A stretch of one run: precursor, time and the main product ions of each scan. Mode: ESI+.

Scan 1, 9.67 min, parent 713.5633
m/z: 713.5579 | ab: 999
m/z: 711.5456 | ab: 138
m/z: 711.5961 | ab: 132
m/z: 711.4869 | ab: 112
m/z: 622.4203 | ab: 79
m/z: 291.1929 | ab: 72
m/z: 679.4728 | ab: 71
m/z: 175.1355 | ab: 70
m/z: 337.0990 | ab: 70
m/z: 157.1259 | ab: 66
m/z: 255.1554 | ab: 63
m/z: 387.2848 | ab: 62
m/z: 269.2419 | ab: 58
m/z: 710.5974 | ab: 58

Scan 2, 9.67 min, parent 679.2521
m/z: 365.1320 | ab: 999
m/z: 337.1028 | ab: 581
m/z: 366.1371 | ab: 491
m/z: 283.2650 | ab: 253
m/z: 676.5993 | ab: 252
m/z: 283.2478 | ab: 166
m/z: 338.0965 | ab: 146
m/z: 677.5574 | ab: 129
m/z: 177.1251 | ab: 107
m/z: 282.2608 | ab: 101
m/z: 677.4923 | ab: 99
m/z: 366.1008 | ab: 96
m/z: 99.0460 | ab: 94
m/z: 314.3080 | ab: 88

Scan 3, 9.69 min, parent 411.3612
m/z: 411.3553 | ab: 999
m/z: 275.2678 | ab: 76
m/z: 97.0641 | ab: 62
m/z: 228.2458 | ab: 49
m/z: 409.3148 | ab: 48
m/z: 393.2960 | ab: 47
m/z: 191.1558 | ab: 46
m/z: 256.2505 | ab: 46
m/z: 384.9404 | ab: 46
m/z: 204.9983 | ab: 44
m/z: 204.1808 | ab: 42
m/z: 395.3071 | ab: 42
m/z: 207.2099 | ab: 41
m/z: 367.3343 | ab: 40

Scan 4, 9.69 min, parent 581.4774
m/z: 581.4789 | ab: 999
m/z: 262.2532 | ab: 223
m/z: 95.0874 | ab: 212
m/z: 281.2285 | ab: 189
m/z: 579.5172 | ab: 172
m/z: 562.5300 | ab: 137
m/z: 211.0986 | ab: 135
m/z: 279.1933 | ab: 132
m/z: 579.4673 | ab: 129
m/z: 337.1066 | ab: 123
m/z: 385.2617 | ab: 100
m/z: 335.1749 | ab: 94
m/z: 562.4843 | ab: 92
m/z: 173.1045 | ab: 89

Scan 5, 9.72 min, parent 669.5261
m/z: 669.5281 | ab: 999
m/z: 667.5392 | ab: 47
m/z: 441.3267 | ab: 30
m/z: 243.1243 | ab: 20
m/z: 211.1192 | ab: 19
m/z: 262.1109 | ab: 17
m/z: 373.3135 | ab: 17
m/z: 295.2522 | ab: 16
m/z: 652.5686 | ab: 15
m/z: 429.2992 | ab: 15
m/z: 327.1934 | ab: 15
m/z: 370.2617 | ab: 15
m/z: 263.2293 | ab: 15
m/z: 301.1898 | ab: 15

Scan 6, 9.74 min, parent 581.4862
m/z: 562.5219 | ab: 999
m/z: 262.2487 | ab: 951
m/z: 263.2635 | ab: 209
m/z: 220.2155 | ab: 197
m/z: 280.2614 | ab: 197
m/z: 250.1580 | ab: 193
m/z: 280.2295 | ab: 193
m/z: 149.1205 | ab: 190
m/z: 579.4878 | ab: 174
m/z: 406.3572 | ab: 171
m/z: 563.4581 | ab: 171
m/z: 544.5056 | ab: 168
m/z: 411.3836 | ab: 164
m/z: 563.5276 | ab: 164

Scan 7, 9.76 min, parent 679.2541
m/z: 365.1334 | ab: 999
m/z: 337.0968 | ab: 283
m/z: 366.1335 | ab: 273
m/z: 677.5055 | ab: 103
m/z: 338.0959 | ab: 57
m/z: 284.2607 | ab: 53
m/z: 283.2654 | ab: 50
m/z: 366.0510 | ab: 46
m/z: 338.0340 | ab: 45
m/z: 340.0576 | ab: 43
m/z: 309.1664 | ab: 37
m/z: 511.3484 | ab: 36
m/z: 454.4205 | ab: 36
m/z: 337.0488 | ab: 35

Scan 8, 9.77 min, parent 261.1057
m/z: 201.0877 | ab: 999

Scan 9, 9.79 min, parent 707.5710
m/z: 707.5792 | ab: 999
m/z: 365.1319 | ab: 460
m/z: 264.2199 | ab: 101
m/z: 283.1265 | ab: 99
m/z: 195.1213 | ab: 97
m/z: 337.0747 | ab: 91
m/z: 704.5979 | ab: 87
m/z: 115.0700 | ab: 82
m/z: 381.2894 | ab: 80
m/z: 323.2510 | ab: 79
m/z: 705.5300 | ab: 79
m/z: 365.0765 | ab: 73
m/z: 301.0948 | ab: 62
m/z: 691.5611 | ab: 59

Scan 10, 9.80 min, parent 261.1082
m/z: 261.1109 | ab: 999
m/z: 261.0644 | ab: 135
m/z: 261.0408 | ab: 79

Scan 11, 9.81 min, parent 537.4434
m/z: 537.4448 | ab: 999
m/z: 535.4291 | ab: 207
m/z: 489.7842 | ab: 196
m/z: 381.1772 | ab: 107
m/z: 281.2954 | ab: 100
m/z: 207.1318 | ab: 84
m/z: 191.1808 | ab: 81
m/z: 521.4982 | ab: 67
m/z: 405.3899 | ab: 63
m/z: 277.2264 | ab: 61
m/z: 517.3951 | ab: 56
m/z: 337.1118 | ab: 54
m/z: 507.4388 | ab: 51
m/z: 501.9255 | ab: 46

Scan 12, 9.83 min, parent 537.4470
m/z: 537.4490 | ab: 999
m/z: 336.8177 | ab: 151
m/z: 261.1110 | ab: 102
m/z: 282.1887 | ab: 88
m/z: 415.8335 | ab: 79
m/z: 298.8150 | ab: 71
m/z: 490.3313 | ab: 66
m/z: 367.2619 | ab: 63
m/z: 399.8047 | ab: 63
m/z: 475.0977 | ab: 63
m/z: 264.2606 | ab: 62
m/z: 489.8289 | ab: 62
m/z: 281.2815 | ab: 61
m/z: 479.3553 | ab: 61

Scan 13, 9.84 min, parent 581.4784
m/z: 581.4733 | ab: 999
m/z: 233.0752 | ab: 50
m/z: 251.2562 | ab: 50
m/z: 311.2494 | ab: 49
m/z: 579.5110 | ab: 48
m/z: 107.9688 | ab: 47
m/z: 378.3039 | ab: 41
m/z: 137.1027 | ab: 36
m/z: 267.1553 | ab: 36
m/z: 327.2459 | ab: 34
m/z: 105.0728 | ab: 33
m/z: 215.9661 | ab: 33
m/z: 353.2073 | ab: 30
m/z: 271.0376 | ab: 30

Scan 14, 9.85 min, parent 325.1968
m/z: 325.1924 | ab: 999
m/z: 267.1410 | ab: 138
m/z: 261.9105 | ab: 81
m/z: 187.0835 | ab: 74
m/z: 323.1766 | ab: 72
m/z: 267.3188 | ab: 37

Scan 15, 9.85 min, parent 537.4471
m/z: 537.4526 | ab: 999
m/z: 535.5073 | ab: 144
m/z: 262.1041 | ab: 130
m/z: 246.7885 | ab: 126
m/z: 264.2412 | ab: 123
m/z: 135.1076 | ab: 119
m/z: 284.1564 | ab: 112
m/z: 335.2297 | ab: 105
m/z: 372.9472 | ab: 105
m/z: 364.7661 | ab: 102
m/z: 371.1595 | ab: 102
m/z: 489.8153 | ab: 102
m/z: 425.8100 | ab: 93
m/z: 453.7906 | ab: 91

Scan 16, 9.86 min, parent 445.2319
m/z: 259.0426 | ab: 999
m/z: 389.1630 | ab: 889
m/z: 443.3071 | ab: 508
m/z: 179.0618 | ab: 398
m/z: 167.0848 | ab: 372
m/z: 255.0168 | ab: 372
m/z: 277.8558 | ab: 364
m/z: 385.2806 | ab: 364
m/z: 443.2677 | ab: 355
m/z: 233.0692 | ab: 330
m/z: 443.1786 | ab: 322
m/z: 349.1775 | ab: 313
m/z: 315.0968 | ab: 305
m/z: 333.0834 | ab: 296

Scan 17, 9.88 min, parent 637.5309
m/z: 637.5282 | ab: 999
m/z: 99.0773 | ab: 159
m/z: 635.5146 | ab: 138
m/z: 175.1360 | ab: 116
m/z: 621.4077 | ab: 79
m/z: 467.3313 | ab: 73
m/z: 337.0904 | ab: 68
m/z: 451.3030 | ab: 67
m/z: 215.1689 | ab: 66
m/z: 225.0627 | ab: 63
m/z: 634.2787 | ab: 63
m/z: 325.1375 | ab: 62
m/z: 117.0877 | ab: 59
m/z: 228.1795 | ab: 58

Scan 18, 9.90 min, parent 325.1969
m/z: 325.1938 | ab: 999
m/z: 269.1293 | ab: 133
m/z: 279.8910 | ab: 121
m/z: 213.8069 | ab: 117
m/z: 323.2948 | ab: 107
m/z: 90.9785 | ab: 95

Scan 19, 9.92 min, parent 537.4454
m/z: 537.4495 | ab: 999
m/z: 264.2628 | ab: 157
m/z: 489.8116 | ab: 122
m/z: 520.5033 | ab: 80
m/z: 479.3887 | ab: 69
m/z: 522.3967 | ab: 66
m/z: 520.4011 | ab: 58
m/z: 252.2635 | ab: 55
m/z: 226.9238 | ab: 54
m/z: 292.2978 | ab: 53
m/z: 535.4333 | ab: 50
m/z: 420.7975 | ab: 46
m/z: 489.7647 | ab: 46
m/z: 253.1888 | ab: 43

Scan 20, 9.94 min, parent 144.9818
m/z: 121.9651 | ab: 999
m/z: 144.9812 | ab: 500
m/z: 131.9582 | ab: 99
m/z: 103.9535 | ab: 82
m/z: 123.9657 | ab: 73
m/z: 122.9786 | ab: 52

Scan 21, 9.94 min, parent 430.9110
m/z: 226.9510 | ab: 999
m/z: 362.9173 | ab: 171
m/z: 158.9626 | ab: 157
m/z: 227.9539 | ab: 151
m/z: 227.9245 | ab: 98
m/z: 370.1460 | ab: 97
m/z: 90.9826 | ab: 96
m/z: 216.9305 | ab: 61
m/z: 365.1323 | ab: 59
m/z: 294.9303 | ab: 56
m/z: 276.0049 | ab: 50
m/z: 363.9285 | ab: 46

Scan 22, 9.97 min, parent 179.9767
m/z: 157.9745 | ab: 999
m/z: 95.9735 | ab: 293
m/z: 130.9984 | ab: 205
m/z: 175.9518 | ab: 189
m/z: 139.9700 | ab: 180
m/z: 161.9607 | ab: 180
m/z: 102.9429 | ab: 171
m/z: 129.9787 | ab: 147
m/z: 155.9248 | ab: 140
m/z: 155.9035 | ab: 137
m/z: 98.9690 | ab: 110
m/z: 173.8680 | ab: 76

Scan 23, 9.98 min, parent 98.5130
m/z: 87.0012 | ab: 999
m/z: 92.9866 | ab: 840
m/z: 90.9151 | ab: 625
m/z: 96.9416 | ab: 598
m/z: 90.9476 | ab: 570
m/z: 88.9237 | ab: 532

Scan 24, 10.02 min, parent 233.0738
m/z: 233.0765 | ab: 999
m/z: 215.0221 | ab: 73
m/z: 160.9922 | ab: 51
m/z: 105.0327 | ab: 46
m/z: 196.9968 | ab: 41
m/z: 167.9333 | ab: 38
m/z: 163.0771 | ab: 34
m/z: 159.9713 | ab: 32
m/z: 192.9702 | ab: 29
m/z: 229.9387 | ab: 29
m/z: 209.9490 | ab: 26
m/z: 210.9502 | ab: 25
m/z: 130.9664 | ab: 23
m/z: 228.9667 | ab: 22

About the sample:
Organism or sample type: Homo sapiens
Mass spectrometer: maXis
Preparation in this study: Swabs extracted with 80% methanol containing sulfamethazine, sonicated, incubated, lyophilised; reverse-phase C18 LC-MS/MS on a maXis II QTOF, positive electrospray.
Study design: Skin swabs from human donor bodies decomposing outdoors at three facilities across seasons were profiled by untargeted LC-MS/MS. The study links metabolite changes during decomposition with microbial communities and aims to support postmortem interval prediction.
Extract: 80% methanol
Clinical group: deceased
Material: skin swab
Method: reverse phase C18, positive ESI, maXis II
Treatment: decomposition of donor body outdoors
Project: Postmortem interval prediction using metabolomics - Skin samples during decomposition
